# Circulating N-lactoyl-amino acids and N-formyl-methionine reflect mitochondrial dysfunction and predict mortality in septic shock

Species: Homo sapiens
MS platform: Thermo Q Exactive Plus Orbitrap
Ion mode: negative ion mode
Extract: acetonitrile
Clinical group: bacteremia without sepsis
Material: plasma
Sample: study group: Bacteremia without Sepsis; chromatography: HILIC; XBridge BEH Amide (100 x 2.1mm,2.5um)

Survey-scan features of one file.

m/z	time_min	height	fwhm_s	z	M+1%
157.025	3.72	8.9e4	7	-	-
99.926	3.72	8.8e4	29	-	-
393.156	3.72	8.8e4	5	-	-
106.923	3.72	8.1e4	29	-	-
143.035	3.72	8.1e4	14	-	-
121.033	3.72	7.8e4	9	-	-
121.044	3.72	7.2e4	9	-	-
156.030	3.72	7.0e4	12	-	-
201.113	3.72	6.5e4	10	-	-
196.029	3.72	6.5e4	5	-	-
138.020	3.72	5.6e4	29	-	-
125.001	3.72	5.5e4	7	-	-
694.667	3.72	5.3e4	19	-	-
840.002	3.72	4.7e4	15	-	-
695.333	3.72	4.3e4	23	-	-
836.673	3.72	4.3e4	7	-	-
169.062	3.72	3.6e4	6	-	-
945.011	3.72	3.6e4	14	-	-
138.031	3.72	3.2e4	16	-	-
164.035	3.72	2.9e4	12	-	-
196.843	3.72	2.6e4	18	-	-
88.004	3.74	7.5e5	11	1	4
220.114	3.74	5.6e5	4	-	-
144.067	3.74	4.7e5	6	1	9
151.026	3.74	4.7e5	10	-	-
126.987	3.74	4.5e5	5	-	-
129.036	3.74	4.2e5	5	-	-
283.264	3.74	4.1e5	19	1	19
112.986	3.74	4.0e5	12	-	-
207.014	3.74	3.3e5	9	-	-
132.055	3.74	3.0e5	4	-	-
281.249	3.74	3.0e5	15	-	-
210.033	3.74	3.0e5	4	-	-
279.233	3.74	2.8e5	15	1	23
130.051	3.74	2.8e5	14	-	-
311.071	3.74	2.6e5	6	-	-
125.995	3.74	2.5e5	4	-	-
103.044	3.74	2.4e5	4	-	-
94.981	3.74	2.4e5	5	-	-
251.021	3.74	2.4e5	6	-	-
